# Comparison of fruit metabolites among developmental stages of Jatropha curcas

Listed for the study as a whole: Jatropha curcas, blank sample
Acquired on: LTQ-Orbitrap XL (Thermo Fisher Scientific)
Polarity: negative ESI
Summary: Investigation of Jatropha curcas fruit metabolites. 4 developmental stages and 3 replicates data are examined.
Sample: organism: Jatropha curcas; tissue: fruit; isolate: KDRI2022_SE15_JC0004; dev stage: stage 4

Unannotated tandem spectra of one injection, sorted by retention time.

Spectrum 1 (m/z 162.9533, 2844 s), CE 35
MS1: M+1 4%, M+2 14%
119.128   4
124.960   88
126.966   100

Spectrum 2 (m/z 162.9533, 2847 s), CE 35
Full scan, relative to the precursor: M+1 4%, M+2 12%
119.059   10
125.052   76
126.992   100

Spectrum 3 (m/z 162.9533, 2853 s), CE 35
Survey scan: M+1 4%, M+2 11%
124.966   77
126.982   100

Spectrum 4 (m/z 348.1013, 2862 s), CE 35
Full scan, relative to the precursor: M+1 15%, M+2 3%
207.132   100
304.112   86

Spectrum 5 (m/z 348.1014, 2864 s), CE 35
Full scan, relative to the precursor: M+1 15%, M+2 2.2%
207.100   100
304.086   84

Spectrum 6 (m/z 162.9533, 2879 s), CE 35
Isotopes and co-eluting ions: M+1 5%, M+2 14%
125.025   100
127.013   96

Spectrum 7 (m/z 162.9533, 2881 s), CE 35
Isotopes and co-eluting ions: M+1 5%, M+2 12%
119.026   6
125.006   100
127.035   93

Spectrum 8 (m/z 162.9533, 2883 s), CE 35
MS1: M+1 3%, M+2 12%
125.059   88
126.986   100

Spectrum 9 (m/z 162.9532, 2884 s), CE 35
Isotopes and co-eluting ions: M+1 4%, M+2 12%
118.949   5
125.075   82
127.046   100

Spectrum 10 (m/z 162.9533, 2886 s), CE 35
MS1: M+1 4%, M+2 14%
125.091   100
127.034   94
134.854   3

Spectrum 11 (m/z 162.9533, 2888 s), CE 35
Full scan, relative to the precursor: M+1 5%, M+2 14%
119.077   4
125.047   98
126.957   100

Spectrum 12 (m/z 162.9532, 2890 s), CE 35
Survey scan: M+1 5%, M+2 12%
119.188   5
125.049   100
127.080   91

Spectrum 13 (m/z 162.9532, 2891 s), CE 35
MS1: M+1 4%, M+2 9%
119.076   4
125.123   94
127.042   100
144.919   5

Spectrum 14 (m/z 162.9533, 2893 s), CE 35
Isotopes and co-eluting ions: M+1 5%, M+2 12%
86.999   6
107.925   4
125.038   85
126.996   100
135.173   9

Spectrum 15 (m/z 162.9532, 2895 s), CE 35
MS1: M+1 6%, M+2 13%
114.986   4
125.068   61
127.030   100

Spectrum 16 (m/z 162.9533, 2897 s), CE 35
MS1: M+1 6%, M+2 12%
125.116   95
127.060   100
127.839   3

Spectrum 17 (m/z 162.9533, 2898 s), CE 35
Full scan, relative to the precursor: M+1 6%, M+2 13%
119.075   5
124.899   71
127.053   100

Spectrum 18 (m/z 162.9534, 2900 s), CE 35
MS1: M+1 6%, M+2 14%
100.883   4
125.049   74
127.024   100

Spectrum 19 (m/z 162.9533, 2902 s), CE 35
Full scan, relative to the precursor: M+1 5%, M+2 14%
125.085   74
126.957   100

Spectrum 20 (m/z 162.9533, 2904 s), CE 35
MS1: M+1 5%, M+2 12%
90.990   6
125.080   100
126.917   98

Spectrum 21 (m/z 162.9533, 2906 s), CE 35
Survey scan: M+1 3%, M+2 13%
95.006   4
125.051   100
127.016   63
143.148   5

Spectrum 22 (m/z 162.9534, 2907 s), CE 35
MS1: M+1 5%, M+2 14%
119.067   3
125.043   100
126.924   74

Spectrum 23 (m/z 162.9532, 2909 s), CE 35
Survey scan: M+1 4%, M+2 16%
119.120   9
125.052   62
126.989   100

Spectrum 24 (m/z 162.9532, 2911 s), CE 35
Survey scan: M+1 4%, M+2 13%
124.942   100
127.061   98

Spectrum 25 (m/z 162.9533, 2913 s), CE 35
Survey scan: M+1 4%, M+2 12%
125.003   91
127.003   100

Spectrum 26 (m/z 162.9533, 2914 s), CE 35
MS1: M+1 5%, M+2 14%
95.007   3
125.071   100
127.038   100

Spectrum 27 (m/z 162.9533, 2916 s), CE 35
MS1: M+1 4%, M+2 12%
125.099   67
127.069   100

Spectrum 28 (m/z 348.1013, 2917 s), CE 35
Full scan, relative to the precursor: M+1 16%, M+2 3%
207.075   100
304.060   85

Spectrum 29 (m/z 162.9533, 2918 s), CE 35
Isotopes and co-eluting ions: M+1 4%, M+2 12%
125.034   73
127.018   100

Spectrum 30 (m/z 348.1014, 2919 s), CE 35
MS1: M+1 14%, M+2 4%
207.086   100
304.172   89

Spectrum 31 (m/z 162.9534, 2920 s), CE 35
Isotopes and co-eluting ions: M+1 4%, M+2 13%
125.101   81
126.995   100

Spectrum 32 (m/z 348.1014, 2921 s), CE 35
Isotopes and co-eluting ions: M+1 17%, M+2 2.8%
207.046   100
304.073   83

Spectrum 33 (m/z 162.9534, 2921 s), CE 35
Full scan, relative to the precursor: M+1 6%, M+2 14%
119.051   4
125.094   100
126.969   100

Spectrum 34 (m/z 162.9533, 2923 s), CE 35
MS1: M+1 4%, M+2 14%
125.024   61
126.945   100

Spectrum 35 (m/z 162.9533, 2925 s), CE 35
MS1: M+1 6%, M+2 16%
117.160   4
125.012   100
127.004   79

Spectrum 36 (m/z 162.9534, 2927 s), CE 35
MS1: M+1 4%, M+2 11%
125.034   100
127.036   82

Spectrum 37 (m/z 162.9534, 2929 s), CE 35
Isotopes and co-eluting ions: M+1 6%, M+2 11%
119.141   3
125.044   92
127.035   100

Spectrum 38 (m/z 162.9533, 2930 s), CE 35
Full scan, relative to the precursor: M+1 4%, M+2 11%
125.046   100
126.979   94

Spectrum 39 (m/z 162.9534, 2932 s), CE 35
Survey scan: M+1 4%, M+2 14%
124.986   98
127.045   100

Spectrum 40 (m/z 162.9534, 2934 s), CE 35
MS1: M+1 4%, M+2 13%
125.057   84
126.962   100

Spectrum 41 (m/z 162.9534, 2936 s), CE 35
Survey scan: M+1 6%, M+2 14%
125.012   75
127.048   100

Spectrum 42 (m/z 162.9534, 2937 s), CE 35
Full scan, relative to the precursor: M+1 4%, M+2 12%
86.925   4
125.057   96
126.991   100
135.111   5
142.985   3

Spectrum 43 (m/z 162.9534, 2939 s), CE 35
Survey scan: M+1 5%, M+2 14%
124.927   100
127.028   88

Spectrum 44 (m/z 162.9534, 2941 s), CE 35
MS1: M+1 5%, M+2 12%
125.101   79
127.018   100
127.998   4
144.843   6

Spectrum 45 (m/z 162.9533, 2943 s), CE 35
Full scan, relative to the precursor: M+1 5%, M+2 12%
119.307   4
125.064   100
126.945   90

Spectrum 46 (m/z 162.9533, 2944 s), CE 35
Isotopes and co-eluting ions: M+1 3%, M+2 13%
125.091   84
126.992   100

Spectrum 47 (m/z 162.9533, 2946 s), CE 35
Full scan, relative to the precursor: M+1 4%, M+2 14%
125.052   90
127.074   100

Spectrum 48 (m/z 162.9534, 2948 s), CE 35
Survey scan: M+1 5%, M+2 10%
125.006   100
127.025   80

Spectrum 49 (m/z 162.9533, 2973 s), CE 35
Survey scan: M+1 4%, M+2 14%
124.962   83
127.029   100

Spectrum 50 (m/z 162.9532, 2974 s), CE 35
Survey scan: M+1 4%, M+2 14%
125.034   90
126.993   100

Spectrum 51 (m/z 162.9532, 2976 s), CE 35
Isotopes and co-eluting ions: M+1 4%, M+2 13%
124.959   83
127.011   100

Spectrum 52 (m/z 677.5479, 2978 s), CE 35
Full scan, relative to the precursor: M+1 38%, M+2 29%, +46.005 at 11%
454.875   47
457.027   47
460.159   48
593.093   50
600.466   68
632.849   68
633.770   41
641.657   100
658.905   21

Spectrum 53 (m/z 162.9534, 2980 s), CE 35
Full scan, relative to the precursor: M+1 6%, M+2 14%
120.840   4
125.077   100
127.072   89

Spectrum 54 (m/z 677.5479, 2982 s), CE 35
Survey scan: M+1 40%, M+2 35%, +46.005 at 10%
308.947   75
328.058   28
331.029   28
410.886   44
421.464   67
501.596   45
600.394   100
605.459   92
612.972   36
623.575   63
659.563   42

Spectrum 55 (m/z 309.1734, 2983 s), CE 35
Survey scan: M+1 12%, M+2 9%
97.014   100
122.987   6

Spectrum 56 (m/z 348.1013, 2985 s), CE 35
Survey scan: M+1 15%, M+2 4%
207.123   100
304.126   82

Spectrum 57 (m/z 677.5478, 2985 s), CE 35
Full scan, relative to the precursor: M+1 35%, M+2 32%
225.109   33
241.294   64
393.244   57
438.345   43
454.951   44
456.402   33
562.529   37
593.781   87
601.488   54
631.148   43
633.501   60
641.614   87
649.519   33
657.315   27
659.633   100

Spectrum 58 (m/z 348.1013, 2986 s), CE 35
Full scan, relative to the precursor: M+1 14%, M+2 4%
207.065   100
304.074   85

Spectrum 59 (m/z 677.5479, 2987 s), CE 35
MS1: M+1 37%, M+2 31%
286.205   43
429.294   50
452.446   50
605.716   97
619.856   54
631.572   46
641.450   61
659.341   72
660.318   100

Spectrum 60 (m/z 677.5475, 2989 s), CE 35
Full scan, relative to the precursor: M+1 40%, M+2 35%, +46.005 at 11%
287.171   34
310.274   51
381.673   34
561.537   54
575.530   40
581.140   49
592.950   100
600.483   63
657.338   43
659.053   45

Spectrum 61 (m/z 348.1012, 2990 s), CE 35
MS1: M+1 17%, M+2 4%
207.062   100
304.032   80

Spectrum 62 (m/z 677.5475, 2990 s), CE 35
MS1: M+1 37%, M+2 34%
413.171   39
456.932   28
475.235   42
506.060   36
593.124   100
613.254   36
633.165   47
657.282   33

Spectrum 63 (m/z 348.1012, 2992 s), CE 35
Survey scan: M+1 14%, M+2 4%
207.167   100
304.151   85
